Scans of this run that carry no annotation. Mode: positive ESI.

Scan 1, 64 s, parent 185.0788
- VS (>50%): 185.0786
- M (5-20%): 74.0972 103.0949 125.0600
- W (<5%): 69.0341 71.0498 79.0550 81.0340 84.0449 97.0653 98.0604 102.0919 110.0612 111.0445 117.9790 121.0645 126.0552 153.0648 157.1003 167.0820 175.0457 179.9511

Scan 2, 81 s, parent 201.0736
- VS (>50%): 201.0736
- M (5-20%): 84.0449 98.0607 109.0649 112.0767 117.0700 118.0870 128.1436 145.0656 145.1019 155.0864 155.9746 156.1026 177.9559 183.0817 190.9844
- W (<5%): 109.8768

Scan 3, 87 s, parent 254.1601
- VS (>50%): 166.0865 190.0867 208.0979 220.9764 236.0560 236.0928 236.1661
- S (20-50%): 93.0703 107.0865 110.0603 121.1010 124.0760 140.1068 148.0759 162.0915 164.0707 176.0704 180.0659 192.1022 194.0815 194.1184 194.1547 208.0610 218.0835 220.9551 230.9023 236.1289 248.9146

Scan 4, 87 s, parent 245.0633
- VS (>50%): 245.0634
- W (<5%): 111.0924 123.0688 124.0763 155.0856 157.1014 171.0800 171.1168 181.0480 187.0582 198.9264 199.0760 199.1108 219.0132

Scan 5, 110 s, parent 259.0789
- VS (>50%): 259.0791
- W (<5%): 102.0548 109.0649 111.0440 119.0488 143.0853 151.0759 153.0535 157.1036 163.0766 169.1006 183.1747 185.0605 185.0961 199.0756 201.0733 213.0928 213.1258 217.0878 231.1022 241.1332

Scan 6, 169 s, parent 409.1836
- VS (>50%): 409.1852
- M (5-20%): 60.0563 74.0972 159.0806 201.0916 213.0917 215.1069 219.1766 239.1069 253.0865 299.0945 299.1309 317.1060 345.0968 345.1382 391.1526
- W (<5%): 109.0652 145.0653 145.1012 171.0805 173.0962 187.1119 199.1110 211.1120 227.1071 273.1123 289.1081 391.1026

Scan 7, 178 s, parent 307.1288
- VS (>50%): 307.1270
- S (20-50%): 124.0762 140.0710 145.1017 157.1013 159.0809 173.0962 187.1123 201.0904 215.0700 215.1062 243.1031 247.0987 261.1175 289.1152
- M (5-20%): 119.0859 145.0647 147.0803 161.0962 170.0811 171.1172 187.0759 189.0908 190.1232 191.0707 219.1037 233.1178 289.1536

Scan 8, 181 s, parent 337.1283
- VS (>50%): 138.0913 157.1012 173.0959 175.0752 185.0956 203.1063 218.0571 231.1015 273.1144 291.1270 319.1257
- S (20-50%): 110.0598 119.0859 145.1014 159.0805 161.0960 171.1172 187.1115 189.0910 190.1228 199.1123 201.0916 217.0868 227.1071 229.1215 245.0820 245.1153 277.1155

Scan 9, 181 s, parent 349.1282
- VS (>50%): 74.0972 157.1012 159.0804 171.1169 173.0968 185.0972 197.0963 199.1121 201.0915 211.1116 213.0914 215.1067 239.1075 241.1218 243.1009 257.0853 257.1187 285.1141 303.1273 331.1220
- S (20-50%): 159.1169 171.0806 183.1165 215.0702 225.0925 229.0877 275.0926 285.0771

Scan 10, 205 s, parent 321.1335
- VS (>50%): 119.0860 143.0852 145.1016 157.1014 159.0803 159.1171 173.0970 175.1122 187.0756 187.1125 201.0911 203.1066 215.0700 215.1059 229.0851 229.1216 257.1184 275.1309 303.1295
- S (20-50%): 83.0500 105.0705 109.0653 147.0805 161.0966 171.1169 201.1279 211.1118 275.0931

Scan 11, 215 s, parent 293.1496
- VS (>50%): 293.1486
- S (20-50%): 119.0856 131.0858 145.1011 157.1017 159.0806 159.1170 173.0964 187.0749 187.1119 201.0911 229.1227 247.0960 247.1322 248.1285 275.1340 276.1237
- M (5-20%): 105.0703 135.0805 147.0805 161.0962 175.1119 177.0913 203.1066 205.0861 206.1179 219.1016 229.0863

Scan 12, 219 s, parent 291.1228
- VS (>50%): 131.0856 143.0858 147.0806 157.1011 159.1171 171.0804 171.1172 173.0961 175.0748 175.1113 185.0965 189.0908 199.1115 201.0912 203.1065 217.1210 227.1072 245.1191 246.1143 273.1164
- S (20-50%): 133.1014 145.1013 159.0806 161.0960 213.0913 217.0861 231.1031 245.0803

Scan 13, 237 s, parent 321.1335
- VS (>50%): 124.0762 157.1015 173.0960 187.1112 215.1067 229.1223 247.1066 257.1172 275.1294 303.1307
- S (20-50%): 119.0856 145.1012 159.0806 159.1172 161.0963 169.1011 171.1170 175.0753 175.1116 185.0960 187.0752 189.0904 201.0896 201.1272 215.0808 229.0847 243.1090 261.1156

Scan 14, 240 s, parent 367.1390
- VS (>50%): 74.0970 145.1013 159.0806 173.0965 185.0961 187.1114 201.0917 215.1065 229.1234 243.1018 257.1168 275.1278 285.1121 303.1226 331.1721 349.1282
- S (20-50%): 83.0496 147.0807 157.1014 171.1169 175.0755 175.1120 185.1325 199.1120 218.9357 233.1174 261.1131 321.1357

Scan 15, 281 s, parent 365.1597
- VS (>50%): 74.0971 135.0809 143.0852 157.1014 159.1170 161.0966 171.1171 185.0962 187.1122 189.0914 199.1114 213.1278 215.1067 219.1062 227.1429 241.1231 255.1383 259.1331 273.1491 283.1330 287.1286 301.1443 319.1553 329.1392 347.1495
- S (20-50%): 119.0857 173.0965 185.1335

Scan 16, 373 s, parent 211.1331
- VS (>50%): 123.0807 153.0913 211.1313
- S (20-50%): 151.1119
- M (5-20%): 69.0702 71.0498 81.0705 95.0855 105.0698 107.0852 109.0644 109.1009 111.0446 113.0595 119.0850 121.1008 123.1171 125.0967 133.1006 141.0905 147.1169 151.0746 155.0850 165.1278 169.1001 175.1108 183.1158 193.1226

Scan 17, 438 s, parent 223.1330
- VS (>50%): 85.0290 165.0912 223.1313
- S (20-50%): 109.1015 137.0963 139.1121
- M (5-20%): 57.0708 81.0706 83.0498 93.0703 95.0861 107.0859 119.0861 121.1016 123.0808 125.0599 135.0813 135.1168 145.1019 149.0956 151.0758 163.0757 163.1121 167.0705 177.1278 181.1018 205.1227 208.1239

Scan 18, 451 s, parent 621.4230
- VS (>50%): 74.0971
- S (20-50%): 183.1627
- M (5-20%): 147.1858 185.1603
- W (<5%): 346.2285 566.9423

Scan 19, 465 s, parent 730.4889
- VS (>50%): 74.0971 183.1623
- M (5-20%): 147.1855 185.1594

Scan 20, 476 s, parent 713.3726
- VS (>50%): 713.3726
- M (5-20%): 74.0969 97.8799 221.8184 221.8394 282.2302 333.9727 446.3120 655.3653 687.7054 694.4968

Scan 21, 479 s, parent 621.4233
- VS (>50%): 74.0971
- S (20-50%): 183.1623
- M (5-20%): 147.1862 185.1591
- W (<5%): 57.0705 70.0287 74.0506 124.1172 173.0563 294.0034 303.3243 330.0665 410.7871

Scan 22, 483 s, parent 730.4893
- VS (>50%): 74.0971 183.1624
- S (20-50%): 218.1372
- M (5-20%): 185.1595 416.6685
- W (<5%): 79.0505

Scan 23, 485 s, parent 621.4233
- VS (>50%): 74.0971
- S (20-50%): 183.1626
- M (5-20%): 147.1857 185.1599
- W (<5%): 63.9379 203.8749 357.2819 388.7700

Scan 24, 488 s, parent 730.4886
- VS (>50%): 74.0971 183.1625
- M (5-20%): 147.1854 185.1581 218.2194 292.2281
- W (<5%): 57.0703 401.2881

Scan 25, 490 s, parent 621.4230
- VS (>50%): 74.0971
- S (20-50%): 183.1624
- M (5-20%): 147.1851 185.1597 221.0281 621.4181
- W (<5%): 70.9571 71.0290 88.0643 175.0204 209.2058 221.0504 357.3538 432.8404 537.9287 599.2595

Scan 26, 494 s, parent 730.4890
- VS (>50%): 74.0971 183.1626
- M (5-20%): 147.1855 185.1596 218.1429 303.3316
- W (<5%): 59.0543 277.1490 292.2295 367.0973 434.9745 590.7958

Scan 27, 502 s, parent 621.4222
- VS (>50%): 74.0971 621.4183
- S (20-50%): 183.1623
- M (5-20%): 147.1856 185.1595
- W (<5%): 73.9558 143.9339 160.9043 223.1428

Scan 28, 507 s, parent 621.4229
- VS (>50%): 74.0970
- S (20-50%): 183.1621
- M (5-20%): 147.1866 185.1601 621.4184
- W (<5%): 96.8877 102.0527 120.9799 154.9401 163.0624 174.8039 463.1134

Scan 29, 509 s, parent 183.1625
- VS (>50%): 74.0971
- M (5-20%): 57.0707 72.9379 98.9848 113.9641 131.9743
- W (<5%): 56.9429 67.0549 69.0705 71.0500 81.0706 83.0860 90.9486 95.0860 109.1021 118.9678 123.0809 137.0023 137.0965 141.9586 155.0855 159.9459 159.9692 167.9895 168.0940

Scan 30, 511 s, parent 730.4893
- VS (>50%): 74.0971 183.1625
- M (5-20%): 147.1857 185.1591 218.1459 292.2289 303.3378
- W (<5%): 118.0376 218.1211 238.7683 294.2299 526.8212

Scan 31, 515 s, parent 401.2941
- VS (>50%): 74.0971
- M (5-20%): 183.1622 218.0840
- W (<5%): 57.0705 73.0076 75.1003 97.9040 107.0860 147.1858 303.3278 316.9972

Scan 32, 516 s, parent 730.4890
- VS (>50%): 74.0971 183.1624
- M (5-20%): 147.1859 185.1594 218.1214 218.1458 303.3312 403.2919
- W (<5%): 72.9594 221.8449 292.2289 313.2397

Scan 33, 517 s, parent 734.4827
- VS (>50%): 74.0970
- S (20-50%): 183.1620 185.1596
- M (5-20%): 94.9124 105.8887 147.1855 726.4172

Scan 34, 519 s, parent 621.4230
- VS (>50%): 74.0970 183.1625
- M (5-20%): 147.1856 185.1596
- W (<5%): 111.0746 128.1682 156.0704 303.3260 460.1818

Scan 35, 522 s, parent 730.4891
- VS (>50%): 74.0971 183.1625
- M (5-20%): 147.1856 185.1591 303.3175 401.2961 403.2999
- W (<5%): 56.9002

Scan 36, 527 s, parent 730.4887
- VS (>50%): 74.0971 183.1624
- M (5-20%): 147.1859 185.1597 222.9050
- W (<5%): 78.9945 390.1969 504.0609 618.3217

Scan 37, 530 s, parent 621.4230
- VS (>50%): 74.0971
- S (20-50%): 183.1626
- M (5-20%): 147.1855 185.1594 218.0867
- W (<5%): 57.0704 121.9681 178.0162 597.4874

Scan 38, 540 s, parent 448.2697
- VS (>50%): 74.0971
- M (5-20%): 57.0706 220.0175
- W (<5%): 183.1815 313.1789

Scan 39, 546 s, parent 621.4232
- VS (>50%): 74.0970 183.1623
- M (5-20%): 147.1860 185.1597
- W (<5%): 75.1002 105.8638 131.8644 224.9601 244.9499

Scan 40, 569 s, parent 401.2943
- VS (>50%): 74.0971
- M (5-20%): 183.1622 343.1317
- W (<5%): 69.0703 79.9113 80.9484 81.0703 107.0858 118.9799 147.1862 180.2072 232.9063 303.3063 312.2818

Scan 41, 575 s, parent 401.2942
- VS (>50%): 74.0971
- M (5-20%): 183.1630 303.3287 343.1322
- W (<5%): 57.0706 135.0800 137.0965 147.1860 178.0963 221.8310 295.2516 341.2105 359.2174 401.2882

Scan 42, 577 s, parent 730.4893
- VS (>50%): 74.0971 183.1625
- M (5-20%): 147.1857 185.1596
- W (<5%): 53.9523 57.0705 220.0209 220.0438 292.2266 294.2234 308.9715 321.2137 327.6886 345.9156 499.0710 605.4216 650.4559

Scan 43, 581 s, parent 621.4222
- VS (>50%): 74.0971
- S (20-50%): 183.1624 621.4187
- M (5-20%): 147.1856 185.1596
- W (<5%): 149.8265 211.7969 365.2068 461.2052 543.5886

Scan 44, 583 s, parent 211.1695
- VS (>50%): 95.0861 109.1016 123.0807 211.1678
- S (20-50%): 55.0550 57.0706 67.0549 69.0706 71.0861 81.0706 83.0860 97.1016 123.1170 153.0909 165.1644
- M (5-20%): 71.0497 85.0653 85.1017 95.0495 107.0858 109.0652 113.0598 127.0756 137.0960 141.0913 151.1124 169.1012 183.1172

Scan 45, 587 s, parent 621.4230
- VS (>50%): 74.0971
- S (20-50%): 183.1625
- M (5-20%): 147.1853 185.1592 621.4144
- W (<5%): 115.9877 175.9989 210.2615 295.6979

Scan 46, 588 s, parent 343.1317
- VS (>50%): 343.1322
- M (5-20%): 52.9421 69.0704 81.0706 83.0866 95.0858 107.0850 118.8601 121.1015 159.0798 159.1164 169.1015 177.1283 183.1172 217.8562 217.8814 223.1444 225.1638 251.1446 269.1524 297.1827 303.3337
- W (<5%): 146.9197

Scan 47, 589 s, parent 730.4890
- VS (>50%): 74.0971 183.1624
- M (5-20%): 147.1857 185.1603 219.0693 219.0932 605.4196 650.4528
- W (<5%): 54.0215 57.0708 67.0410 68.9040 292.2274 303.3340 360.0376 388.3253 418.4564 448.5262 568.3909

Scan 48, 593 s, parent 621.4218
- VS (>50%): 74.0971 183.1623 621.4183
- M (5-20%): 147.1862 185.1592 219.8251
- W (<5%): 69.0451 109.1422 142.9913

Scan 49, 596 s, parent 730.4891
- VS (>50%): 74.0971 183.1625
- S (20-50%): 185.1594
- M (5-20%): 147.1855 218.1314 605.4240 650.4494
- W (<5%): 57.0708 105.9881 133.9537 178.9560 292.2268 303.3401 437.3612

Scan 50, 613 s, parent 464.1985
- VS (>50%): 74.0970
- M (5-20%): 57.0706 217.2647 303.3315
- W (<5%): 62.9961 81.9296 103.0045 143.9511 202.9781 232.1410

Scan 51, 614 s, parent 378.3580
- VS (>50%): 74.0971
- M (5-20%): 57.0707 221.9831 242.9913
- W (<5%): 110.9989 356.9955

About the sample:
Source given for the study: environmental samples
Acquired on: Q Exactive HF
Preparation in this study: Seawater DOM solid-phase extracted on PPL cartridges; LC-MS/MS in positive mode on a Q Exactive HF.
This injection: extract: PPL solid-phase extraction; material: seawater dissolved organic matter; method: LC-MS/MS positive mode, Q Exactive HF; setting: incubation experiment E3
Data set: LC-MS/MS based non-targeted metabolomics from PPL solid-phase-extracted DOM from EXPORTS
